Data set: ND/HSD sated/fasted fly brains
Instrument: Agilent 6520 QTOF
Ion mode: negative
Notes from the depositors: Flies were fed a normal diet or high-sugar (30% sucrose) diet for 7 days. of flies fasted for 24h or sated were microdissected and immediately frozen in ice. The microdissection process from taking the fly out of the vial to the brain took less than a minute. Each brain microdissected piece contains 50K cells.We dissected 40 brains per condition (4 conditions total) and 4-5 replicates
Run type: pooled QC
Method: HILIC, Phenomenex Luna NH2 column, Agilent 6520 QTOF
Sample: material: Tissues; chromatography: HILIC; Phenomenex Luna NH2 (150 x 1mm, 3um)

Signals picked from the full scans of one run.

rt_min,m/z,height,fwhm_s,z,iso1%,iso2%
9.36,210.923,1.0e3,6,-,-,-
9.36,802.561,6.9e2,12,-,-,-
9.38,771.533,1.6e3,9,-,-,-
9.38,208.934,1.5e3,11,-,-,-
9.38,242.079,1.4e3,32,-,-,-
9.38,194.936,8.0e2,7,-,-,-
9.38,156.943,7.6e2,7,-,-,-
9.40,354.035,7.5e2,10,-,-,-
9.43,247.041,2.2e3,9,-,-,-
9.43,701.507,7.3e2,13,-,-,-
9.43,846.478,6.8e2,12,-,-,-
9.45,826.496,1.5e3,12,1,48,-
9.45,798.531,8.2e2,8,1,56,-
9.45,261.057,6.9e2,9,-,-,-
9.46,699.497,2.0e3,11,1,58,-
9.46,807.988,8.1e2,104,-,-,-
9.46,199.166,7.4e2,10,-,-,-
9.46,284.268,6.6e2,26,-,-,-
9.48,774.529,1.5e3,12,-,-,-
9.48,844.473,6.7e2,7,-,-,-
9.51,697.478,1.8e3,14,1,52,-
9.51,235.181,1.0e3,25,-,-,-
9.51,391.752,8.0e2,7,-,-,-
9.53,163.040,1.2e3,29,-,-,-
9.53,775.533,8.9e2,11,1,65,-
9.55,157.086,1.5e3,39,-,-,-
9.55,281.249,1.2e3,43,-,-,-
9.56,281.246,1.2e3,19,-,-,-
9.56,184.011,7.9e2,9,-,-,-
9.58,149.986,1.3e3,23,-,-,-
9.58,383.119,8.0e2,56,-,-,-
9.60,227.201,2.3e3,86,-,-,-
9.60,202.048,1.7e3,35,-,-,-
9.60,392.139,7.3e2,19,-,-,-
9.61,772.516,2.4e3,14,1,58,-
9.61,695.464,1.9e3,13,1,48,-
9.61,415.225,8.6e2,15,-,-,-
9.63,241.214,1.0e3,8,-,-,-
9.63,279.229,9.6e2,8,-,-,-
9.63,177.042,8.9e2,19,-,-,-
9.63,174.023,8.6e2,14,-,-,-
9.63,771.506,8.4e2,15,-,-,-
9.63,183.014,8.2e2,21,-,-,-
9.65,284.265,6.9e2,11,-,-,-
9.66,171.102,1.5e3,50,-,-,-
9.66,129.054,7.1e2,23,-,-,-
9.68,171.136,1.2e3,30,-,-,-
9.68,218.022,1.2e3,28,-,-,-
9.68,768.478,7.4e2,15,1,75,-
9.68,838.436,7.2e2,17,-,-,-
9.70,770.499,1.6e3,12,-,-,-
9.70,171.134,1.2e3,14,-,-,-
9.70,798.469,7.7e2,18,-,-,-
9.71,171.004,7.4e2,15,-,-,-
9.73,691.437,1.9e3,11,1,35,-
9.73,796.452,1.2e3,15,-,-,-
9.73,794.439,1.0e3,15,-,-,-
9.73,199.170,8.5e2,15,-,-,-
9.73,120.035,6.9e2,28,-,-,-
9.75,816.424,2.2e3,13,1,57,-
9.75,177.037,6.9e2,8,-,-,-
9.78,706.993,7.4e2,24,-,-,-
9.80,112.984,7.9e2,21,-,-,-
9.81,776.452,1.2e3,15,1,71,-
9.81,792.433,7.7e2,11,-,-,-
9.83,115.076,1.7e3,20,-,-,-
9.83,790.556,1.0e3,9,1,50,-
9.83,241.086,9.0e2,10,-,-,-
9.83,274.051,7.4e2,10,-,-,-
9.85,241.082,1.2e3,9,-,-,-
9.85,141.016,1.1e3,65,-,-,-
9.85,339.033,8.5e2,29,-,-,-
9.85,241.218,7.8e2,65,-,-,-
9.85,177.041,7.7e2,11,-,-,-
9.85,176.984,7.2e2,23,-,-,-
9.85,695.308,7.0e2,17,-,-,-
9.86,194.906,1.4e3,29,-,-,-
9.86,202.051,1.3e3,18,-,-,-
9.86,261.058,1.0e3,25,-,-,-
9.86,192.904,9.1e2,15,-,-,-
9.86,354.031,6.8e2,15,-,-,-
9.90,274.054,8.5e2,24,-,-,-
9.90,377.084,7.8e2,20,-,-,-
9.90,336.897,7.0e2,21,-,-,-
9.91,728.452,2.1e3,12,1,49,-
9.91,173.955,1.1e3,15,-,-,-
9.91,341.112,8.8e2,7,-,-,-
9.91,233.042,8.1e2,10,-,-,-
9.91,287.908,6.8e2,15,-,-,-
9.93,235.180,6.9e2,7,-,-,-
9.95,339.037,8.7e2,11,-,-,-
9.96,256.237,8.9e2,28,-,-,-
9.96,728.554,8.8e2,25,-,-,-
9.96,706.465,7.0e2,12,-,-,-
9.96,177.036,6.8e2,8,-,-,-
9.98,199.169,1.0e3,11,-,-,-
9.98,270.885,9.2e2,8,-,-,-
9.98,132.936,9.0e2,22,-,-,-
10.00,233.925,1.0e3,20,-,-,-
10.01,288.909,1.4e3,32,1,26,-
10.01,233.046,9.5e2,10,-,-,-
10.03,181.067,8.6e2,7,-,-,-
10.03,742.537,7.2e2,92,-,-,-
10.05,539.139,1.5e3,25,1,29,-
10.08,325.019,1.3e3,33,-,-,-
10.08,310.899,9.5e2,23,-,-,-
10.10,234.922,8.4e2,8,-,-,-
10.13,364.888,8.8e2,19,-,-,-
10.13,281.252,7.1e2,14,-,-,-
10.16,182.011,1.2e3,13,-,-,-
10.16,414.052,7.3e2,8,-,-,-
10.18,341.112,7.1e2,8,-,-,-
10.20,121.029,6.9e2,22,-,-,-
10.21,628.176,1.2e3,27,-,-,-
10.26,466.123,1.1e3,31,-,-,-
10.26,273.002,8.5e2,15,-,-,-
10.26,261.056,7.1e2,18,-,-,-
10.31,889.959,7.8e2,21,-,-,-
10.31,79.957,7.6e2,21,-,-,-
10.31,875.941,7.0e2,6,-,-,-
10.33,375.949,2.3e3,25,-,-,-
10.33,241.978,7.6e2,21,-,-,-
10.33,537.010,6.8e2,12,-,-,-
10.35,297.972,1.5e3,23,-,-,-
10.36,499.052,1.2e3,12,-,-,-
10.36,288.973,8.2e2,11,-,-,-
10.36,521.032,8.1e2,14,-,-,-
10.36,433.973,7.3e2,19,-,-,-
10.36,417.999,7.1e2,18,-,-,-
10.38,890.968,1.4e3,23,2,91,-
10.38,691.976,1.4e3,13,-,-,-
10.38,261.061,9.1e2,13,-,-,-
10.38,794.004,7.4e2,8,-,-,-
10.41,164.000,1.3e3,24,-,-,-
10.43,285.102,1.5e3,8,-,-,-
10.43,414.057,1.0e3,21,-,-,-
10.45,234.920,6.8e2,10,-,-,-
10.50,876.956,1.7e3,22,2,89,-
10.50,958.973,6.6e2,24,-,-,-
10.51,176.982,8.1e2,21,-,-,-
10.51,228.161,7.2e2,17,-,-,-
10.51,233.045,7.2e2,21,-,-,-
10.53,131.080,9.1e2,9,-,-,-
10.55,285.099,1.6e3,51,-,-,-
10.56,339.037,7.4e2,15,-,-,-
10.58,875.947,1.2e3,20,2,70,-
10.58,61.989,7.4e2,9,-,-,-
10.58,129.054,6.6e2,27,-,-,-
10.60,143.106,1.0e3,27,-,-,-
10.61,249.032,1.9e3,6,-,-,-
10.61,210.924,1.2e3,22,-,-,-
10.61,194.935,9.1e2,17,-,-,-
10.63,120.039,7.3e2,17,-,-,-
10.65,174.086,1.2e3,18,-,-,-
10.65,131.082,1.2e3,19,-,-,-
10.66,174.954,1.5e3,15,-,-,-
10.66,156.947,8.9e2,10,-,-,-
10.66,194.905,8.9e2,48,-,-,-
10.66,285.045,8.4e2,45,-,-,-
10.66,121.030,7.5e2,15,-,-,-
10.68,308.031,8.6e2,22,-,-,-
10.70,286.101,8.4e2,34,-,-,-
10.71,292.054,2.1e3,15,-,-,-
10.71,281.248,6.7e2,38,-,-,-
10.71,256.235,6.6e2,31,-,-,-
10.73,171.137,1.1e3,48,-,-,-
10.73,785.513,9.1e2,24,-,-,-
10.73,74.025,7.1e2,18,-,-,-
10.75,788.534,8.2e2,17,-,-,-
10.76,292.058,2.0e3,16,-,-,-
10.76,177.041,1.1e3,48,-,-,-
10.78,168.045,6.9e2,9,-,-,-
10.80,335.095,6.9e2,12,-,-,-
10.83,128.035,2.4e3,14,-,-,-
10.83,203.020,1.6e3,12,-,-,-
10.83,691.975,1.2e3,56,-,-,-
10.83,357.134,1.2e3,24,-,-,-
10.83,351.072,7.9e2,10,-,-,-
10.83,341.015,6.6e2,19,-,-,-
10.85,203.022,1.6e3,16,-,-,-
10.85,279.005,7.0e2,19,-,-,-
10.86,193.051,1.3e3,11,-,-,-
10.88,109.041,8.4e2,17,-,-,-
10.88,227.064,7.4e2,22,-,-,-
10.90,283.264,1.9e3,49,-,-,-
10.90,235.181,7.4e2,22,-,-,-
10.90,292.894,7.2e2,16,-,-,-
10.90,397.003,7.1e2,21,-,-,-
10.91,171.100,8.8e2,17,-,-,-
10.93,128.038,1.9e3,20,-,-,-
10.93,314.119,1.1e3,14,-,-,-
10.93,997.011,9.0e2,40,-,-,-
10.93,992.506,7.1e2,22,2,100,-
10.95,263.036,8.5e2,6,-,-,-
10.95,155.946,8.4e2,25,-,-,-
10.96,205.018,7.0e2,4,-,-,-
11.01,121.029,9.2e2,34,-,-,-
11.01,978.493,8.4e2,19,-,-,-
11.05,249.033,1.8e3,34,-,-,-
11.05,270.884,6.9e2,11,-,-,-
